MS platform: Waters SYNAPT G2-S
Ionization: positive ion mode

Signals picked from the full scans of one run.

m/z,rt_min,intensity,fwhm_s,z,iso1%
522.841,8.36,1.8e2,13,-,-
187.126,8.36,1.3e2,27,-,-
358.874,8.38,3.3e2,7,-,-
238.916,8.38,3.0e2,17,-,-
835.235,8.38,2.9e2,12,-,-
456.811,8.38,2.1e2,16,-,-
476.799,8.38,1.9e2,10,-,-
492.773,8.38,1.6e2,21,-,-
320.916,8.38,1.5e2,15,-,-
196.877,8.40,1.5e2,13,-,-
318.881,8.42,4.3e2,13,-,-
414.883,8.42,4.3e2,12,-,-
761.218,8.42,3.8e2,5,-,-
241.270,8.42,2.3e2,11,-,-
687.198,8.42,2.2e2,18,-,-
594.741,8.42,1.4e2,14,-,-
378.855,8.42,1.3e2,8,-,-
414.880,8.43,3.1e2,10,-,-
538.816,8.43,2.7e2,16,-,-
500.863,8.43,2.3e2,16,-,-
149.023,8.43,2.1e2,20,-,-
204.969,8.43,1.8e2,10,-,-
759.209,8.45,3.7e2,10,-,-
299.150,8.45,3.7e2,6,-,-
460.823,8.45,1.9e2,12,-,-
430.863,8.45,1.8e2,5,-,-
175.132,8.45,1.7e2,19,-,-
578.773,8.45,1.5e2,14,-,-
154.084,8.45,1.4e2,6,-,-
356.840,8.45,1.4e2,10,-,-
256.114,8.47,2.3e2,7,-,-
142.947,8.47,1.7e2,18,-,-
165.114,8.47,1.3e2,9,-,-
236.927,8.48,2.4e2,31,-,-
458.477,8.50,3.0e2,11,-,-
356.880,8.50,1.2e2,12,-,-
298.882,8.52,2.1e2,7,-,-
492.768,8.52,2.1e2,12,-,-
340.928,8.52,2.0e2,21,-,-
241.275,8.52,1.8e2,15,-,-
200.998,8.54,3.3e2,16,-,-
386.947,8.54,2.3e2,18,-,-
835.221,8.54,1.2e2,8,-,-
324.926,8.55,3.1e2,21,-,-
486.497,8.57,4.2e2,8,1,26
182.190,8.57,3.8e2,10,-,-
476.797,8.57,2.7e2,14,-,-
210.112,8.57,2.2e2,9,-,-
199.181,8.57,1.8e2,28,-,-
177.958,8.59,1.6e2,22,-,-
268.302,8.59,1.5e2,9,-,-
184.059,8.59,1.3e2,15,-,-
310.199,8.59,1.3e2,33,-,-
711.206,8.60,2.6e2,10,-,-
832.223,8.60,2.5e2,9,-,-
414.885,8.60,1.4e2,16,-,-
751.238,8.60,1.4e2,6,-,-
658.508,8.60,1.3e2,11,-,-
218.930,8.63,4.5e2,42,-,-
313.138,8.63,3.2e2,15,-,-
402.922,8.63,2.2e2,9,-,-
760.234,8.63,1.8e2,11,-,-
693.177,8.63,1.6e2,10,-,-
760.205,8.65,2.8e2,7,-,-
834.237,8.67,4.5e2,68,-,-
515.540,8.67,3.7e2,11,-,-
340.898,8.67,2.8e2,15,-,-
610.180,8.67,2.6e2,17,1,61
231.124,8.67,1.3e2,20,-,-
180.102,8.67,1.3e2,10,-,-
256.079,8.67,1.2e2,10,-,-
170.128,8.68,2.9e2,19,-,-
180.974,8.68,2.3e2,7,-,-
396.831,8.68,1.8e2,4,-,-
380.855,8.68,1.8e2,6,-,-
500.864,8.68,1.6e2,17,-,-
294.172,8.68,1.4e2,19,-,-
181.133,8.68,1.4e2,13,-,-
318.915,8.70,4.2e2,12,-,-
338.889,8.70,1.7e2,16,-,-
834.222,8.70,1.3e2,14,-,-
194.117,8.72,3.7e2,37,-,-
751.229,8.72,3.2e2,16,1,60
258.278,8.72,1.9e2,10,-,-
150.112,8.72,1.7e2,14,-,-
213.112,8.72,1.6e2,12,-,-
103.076,8.74,1.9e2,13,-,-
255.105,8.74,1.8e2,7,-,-
688.197,8.74,1.8e2,4,-,-
230.245,8.74,1.4e2,12,-,-
239.149,8.74,1.3e2,9,-,-
181.171,8.74,1.2e2,9,-,-
194.152,8.75,1.7e2,9,-,-
226.143,8.75,1.5e2,17,-,-
362.369,8.77,3.0e2,20,-,-
762.216,8.77,1.8e2,27,-,-
226.180,8.77,1.6e2,9,-,-
247.166,8.77,1.4e2,9,-,-
241.271,8.79,3.0e2,21,-,-
165.114,8.79,1.9e2,18,-,-
259.956,8.79,1.2e2,11,-,-
130.086,8.80,2.2e2,13,-,-
222.979,8.80,1.4e2,5,-,-
540.441,8.80,1.3e2,12,-,-
487.505,8.82,3.0e2,14,-,-
438.837,8.82,2.3e2,12,-,-
381.146,8.82,1.2e2,13,-,-
356.874,8.84,2.4e2,36,-,-
206.044,8.84,2.3e2,9,-,-
459.477,8.84,2.1e2,14,-,-
139.123,8.84,1.3e2,27,-,-
832.243,8.86,4.3e2,11,-,-
833.227,8.86,2.4e2,10,-,-
362.912,8.86,1.3e2,6,-,-
416.860,8.87,4.2e2,19,-,-
175.119,8.87,1.3e2,18,-,-
138.054,8.90,4.4e2,31,-,-
835.229,8.90,1.9e2,9,1,76
340.929,8.90,1.6e2,11,-,-
175.133,8.92,1.6e2,18,-,-
362.884,8.92,1.4e2,21,-,-
338.887,8.94,1.6e2,9,-,-
584.470,8.94,1.2e2,28,-,-
610.177,8.95,3.1e2,13,-,-
242.103,8.95,1.2e2,12,-,-
685.193,8.97,3.2e2,12,-,-
187.126,8.97,1.7e2,22,-,-
165.112,8.97,1.5e2,12,-,-
438.836,8.99,1.9e2,9,-,-
226.179,9.00,1.7e2,11,-,-
492.771,9.00,1.2e2,9,-,-
340.901,9.02,3.3e2,10,-,-
761.210,9.02,2.2e2,17,-,-
687.195,9.02,1.7e2,9,-,-
751.222,9.04,2.1e2,9,-,-
764.635,9.04,1.3e2,5,-,-
169.133,9.06,3.2e2,23,-,-
250.037,9.06,2.3e2,38,-,-
184.071,9.06,1.2e2,8,-,-
161.980,9.07,3.0e2,7,-,-
834.250,9.07,1.7e2,12,-,-
538.819,9.07,1.5e2,13,-,-
278.909,9.09,2.0e2,3,-,-
125.107,9.09,1.3e2,6,-,-
318.922,9.11,2.5e2,9,-,-
280.096,9.12,3.1e2,12,-,-
378.856,9.12,1.7e2,28,-,-
198.076,9.12,1.6e2,20,-,-
171.149,9.14,3.7e2,10,-,-
230.139,9.14,2.1e2,13,-,-
686.210,9.14,2.1e2,11,-,-
402.921,9.14,2.0e2,11,-,-
125.070,9.14,1.5e2,29,-,-
294.172,9.14,1.4e2,24,-,-
310.168,9.14,1.4e2,13,-,-
258.280,9.14,1.2e2,12,-,-
253.154,9.17,2.1e2,14,-,-
336.895,9.17,1.8e2,16,-,-
348.321,9.17,1.4e2,8,-,-
752.230,9.17,1.4e2,19,-,-
180.903,9.17,1.4e2,24,-,-
175.132,9.19,1.9e2,27,-,-
184.060,9.19,1.8e2,40,-,-
107.060,9.19,1.3e2,17,-,-
212.090,9.20,3.5e2,13,-,-
710.199,9.20,3.3e2,11,-,-
182.081,9.20,1.8e2,17,-,-
688.190,9.20,1.2e2,17,-,-
515.538,9.22,2.5e2,9,-,-
180.103,9.22,1.9e2,38,-,-
264.052,9.22,1.9e2,9,-,-
420.895,9.22,1.4e2,11,-,-
206.045,9.24,4.2e2,3,-,-
686.202,9.24,3.8e2,11,-,-
210.112,9.24,2.4e2,40,-,-
381.146,9.24,2.2e2,20,1,41
126.091,9.24,1.4e2,9,-,-
751.227,9.26,4.1e2,27,-,-
833.250,9.26,2.8e2,15,-,-
388.395,9.26,1.5e2,9,-,-
194.117,9.27,3.8e2,11,-,-
206.043,9.27,3.2e2,21,-,-
354.284,9.27,3.1e2,46,-,-
130.085,9.27,2.7e2,10,-,-
196.878,9.27,2.1e2,7,-,-
170.093,9.27,1.7e2,18,-,-
836.232,9.27,1.4e2,19,-,-
255.134,9.29,3.3e2,15,-,-
459.195,9.29,3.0e2,20,-,-
284.128,9.29,2.0e2,16,-,-
354.863,9.29,1.8e2,13,-,-
213.241,9.29,1.3e2,13,-,-
693.174,9.31,2.0e2,13,-,-
275.104,9.31,2.0e2,28,-,-
236.150,9.31,1.9e2,10,-,-
228.090,9.31,1.5e2,7,-,-
316.907,9.32,4.3e2,7,-,-
240.231,9.32,2.5e2,18,-,-
256.117,9.32,2.2e2,20,-,-
376.355,9.32,2.1e2,13,-,-
187.126,9.32,1.7e2,15,-,-
177.959,9.32,1.6e2,16,-,-
693.183,9.32,1.4e2,28,-,-
423.196,9.32,1.3e2,11,-,-
399.248,9.32,1.2e2,16,-,-
250.037,9.34,2.8e2,20,-,-
176.963,9.34,2.4e2,16,-,-
273.143,9.34,1.9e2,21,-,-
279.132,9.34,1.3e2,14,-,-
148.087,9.34,1.2e2,14,-,-
170.129,9.36,2.8e2,20,-,-
189.159,9.36,2.8e2,12,-,-
762.217,9.36,2.3e2,15,-,-
687.200,9.36,2.1e2,17,-,-
242.102,9.36,1.8e2,8,-,-
200.997,9.36,1.6e2,22,-,-
128.071,9.36,1.6e2,11,-,-
188.034,9.36,1.3e2,16,-,-
386.948,9.36,1.2e2,5,-,-
186.022,9.38,4.0e2,21,-,-
515.533,9.38,3.9e2,15,-,-
302.941,9.38,3.1e2,8,-,-
280.096,9.38,2.6e2,19,-,-
236.928,9.38,2.6e2,13,-,-
195.121,9.38,2.3e2,16,-,-
225.123,9.38,1.8e2,28,-,-
299.108,9.38,1.5e2,7,-,-
209.152,9.38,1.4e2,11,-,-
170.080,9.39,2.8e2,5,-,-
154.087,9.39,1.9e2,12,-,-
166.086,9.39,1.5e2,19,-,-
101.060,9.39,1.4e2,26,-,-
612.172,9.39,1.2e2,11,-,-
204.032,9.41,2.2e2,21,-,-
215.016,9.41,2.0e2,22,-,-
362.881,9.41,1.9e2,29,-,-
226.143,9.41,1.6e2,16,-,-
354.864,9.41,1.6e2,37,-,-
231.123,9.41,1.4e2,12,-,-
410.954,9.41,1.4e2,10,-,-
275.025,9.44,2.9e2,14,-,-
312.979,9.44,2.8e2,22,-,-
168.048,9.44,1.7e2,25,-,-
346.309,9.46,2.5e2,49,-,-
125.026,9.46,1.7e2,9,-,-
291.155,9.46,1.3e2,29,-,-
324.926,9.47,2.3e2,12,-,-
356.872,9.47,2.0e2,13,-,-
139.122,9.47,1.8e2,26,-,-
144.101,9.47,1.7e2,33,-,-
335.338,9.47,1.7e2,13,-,-
230.247,9.49,1.7e2,18,-,-
258.275,9.49,1.4e2,12,-,-
761.220,9.51,2.8e2,10,-,-
133.063,9.51,2.5e2,14,-,-
686.203,9.53,3.1e2,8,-,-
611.179,9.53,2.2e2,11,-,-
236.147,9.53,1.5e2,12,-,-
120.954,9.53,1.2e2,9,-,-
151.624,9.54,1.6e2,14,-,-
338.887,9.54,1.3e2,21,-,-
226.179,9.56,1.2e2,13,-,-
332.882,9.58,2.6e2,9,-,-
710.200,9.58,2.3e2,7,-,-
487.504,9.58,2.2e2,43,-,-
103.075,9.58,1.8e2,23,-,-
186.019,9.58,1.5e2,12,-,-
336.891,9.59,1.8e2,32,-,-
170.093,9.59,1.6e2,9,-,-
189.112,9.59,1.2e2,8,-,-
177.958,9.59,1.2e2,10,-,-
213.113,9.61,1.6e2,23,-,-
227.108,9.63,2.8e2,15,-,-
258.279,9.63,2.5e2,12,-,-
174.089,9.63,1.5e2,5,-,-
208.170,9.65,3.7e2,8,-,-
170.127,9.66,2.0e2,38,-,-
270.310,9.66,1.5e2,7,-,-
515.527,9.68,2.4e2,10,-,-
164.092,9.68,2.2e2,14,-,-
136.038,9.68,1.4e2,8,-,-
310.168,9.68,1.2e2,17,-,-
230.138,9.71,1.8e2,21,-,-
710.203,9.73,4.1e2,8,1,32
685.212,9.73,1.7e2,13,-,-
173.078,9.73,1.6e2,13,-,-
834.240,9.74,3.2e2,13,1,58
761.219,9.74,2.6e2,13,-,-
187.126,9.74,2.2e2,5,-,-
184.060,9.74,1.6e2,30,-,-
687.204,9.74,1.5e2,12,-,-
612.178,9.76,2.4e2,11,-,-
374.341,9.76,1.2e2,16,-,-
208.169,9.78,4.2e2,22,-,-
285.330,9.79,2.3e2,6,-,-
152.071,9.79,1.3e2,13,-,-
515.535,9.81,3.4e2,34,-,-
255.104,9.81,1.6e2,58,-,-
672.529,9.85,2.5e2,7,-,-
376.356,9.85,1.7e2,15,-,-
836.230,9.85,1.4e2,8,-,-
762.217,9.86,2.1e2,28,-,-
302.942,9.86,1.6e2,8,-,-
278.962,9.90,1.3e2,10,-,-
236.149,9.90,1.2e2,11,-,-
832.239,9.91,4.4e2,9,-,-
536.162,9.91,1.6e2,25,-,-
711.204,9.91,1.2e2,13,-,-
209.128,9.91,1.2e2,16,-,-
362.365,9.93,2.1e2,15,-,-
258.278,9.93,1.9e2,16,-,-
166.098,9.93,1.8e2,12,-,-
189.159,9.93,1.3e2,10,-,-
834.235,9.95,3.2e2,14,-,-
199.180,9.95,1.7e2,68,-,-
318.915,9.95,1.7e2,13,-,-
687.192,9.95,1.6e2,22,-,-
230.248,9.95,1.2e2,9,-,-
111.091,9.98,3.8e2,8,-,-
348.324,9.98,3.2e2,26,-,-
176.962,9.98,2.6e2,7,-,-
194.151,9.98,2.3e2,8,-,-
305.126,9.98,1.8e2,12,-,-
132.102,9.98,1.5e2,7,-,-
279.132,9.98,1.5e2,11,-,-
253.154,9.99,2.7e2,13,-,-
173.079,9.99,1.7e2,9,-,-
195.122,9.99,1.3e2,12,-,-
758.228,10.01,3.4e2,9,-,-
459.195,10.01,3.4e2,7,-,-
250.037,10.01,3.1e2,11,-,-
340.899,10.01,2.5e2,8,-,-
170.129,10.01,2.3e2,9,-,-
130.085,10.01,2.1e2,7,-,-
764.638,10.01,1.2e2,9,-,-
309.163,10.03,3.4e2,13,-,-
142.048,10.03,2.4e2,12,-,-
139.122,10.05,1.5e2,22,-,-
128.070,10.05,1.5e2,12,-,-
143.017,10.05,1.2e2,7,-,-
760.213,10.06,4.4e2,29,-,-
354.283,10.06,2.6e2,27,-,-
264.053,10.06,2.3e2,18,-,-
210.110,10.06,2.1e2,8,-,-
752.227,10.06,2.0e2,16,-,-
166.085,10.06,1.2e2,12,-,-
180.902,10.06,1.2e2,14,-,-
751.229,10.08,3.1e2,7,1,48
477.694,10.08,2.3e2,9,-,-
187.125,10.08,1.8e2,9,-,-
129.102,10.08,1.7e2,73,-,-
177.957,10.08,1.7e2,15,-,-
186.018,10.08,1.6e2,11,-,-
228.098,10.08,1.5e2,10,-,-
194.117,10.10,3.8e2,43,-,-
294.172,10.10,1.4e2,21,-,-
835.239,10.11,2.5e2,12,-,-
348.328,10.11,2.2e2,4,-,-
275.103,10.11,1.7e2,14,-,-
354.863,10.13,2.1e2,6,-,-
204.031,10.15,2.5e2,5,-,-
140.001,10.15,2.0e2,8,-,-
175.133,10.15,1.6e2,24,-,-
337.897,10.17,4.1e2,5,-,-
236.927,10.17,2.0e2,27,-,-
242.102,10.17,1.2e2,7,-,-
241.270,10.18,3.7e2,7,-,-
212.091,10.18,3.4e2,23,-,-
710.202,10.18,3.3e2,37,-,-
381.145,10.18,2.7e2,23,-,-
318.920,10.18,1.5e2,9,-,-
256.117,10.20,2.7e2,18,-,-
515.540,10.20,2.2e2,8,-,-
230.248,10.20,2.2e2,22,-,-
836.232,10.20,2.1e2,25,-,-
302.947,10.20,1.3e2,9,-,-
310.199,10.20,1.3e2,20,-,-
240.232,10.22,3.1e2,23,-,-
486.494,10.22,2.0e2,9,-,-
209.154,10.22,1.9e2,24,-,-
242.283,10.22,1.4e2,8,-,-
127.058,10.22,1.2e2,23,-,-
148.087,10.25,1.7e2,10,-,-
247.165,10.25,1.6e2,16,-,-
158.950,10.26,4.0e2,34,-,-
362.367,10.26,3.1e2,25,-,-
230.139,10.26,3.0e2,12,-,-
833.241,10.26,2.8e2,10,-,-
231.122,10.26,1.7e2,12,-,-
459.471,10.28,2.8e2,24,-,-
759.228,10.28,2.8e2,6,-,-
178.050,10.28,2.2e2,10,-,-
150.112,10.28,2.2e2,25,-,-
196.877,10.28,2.0e2,23,-,-
487.502,10.28,2.0e2,27,-,-
144.102,10.28,1.9e2,27,-,-
268.261,10.28,1.3e2,19,-,-
302.942,10.28,1.2e2,6,-,-
268.298,10.30,3.4e2,6,-,-
253.153,10.30,3.0e2,22,-,-
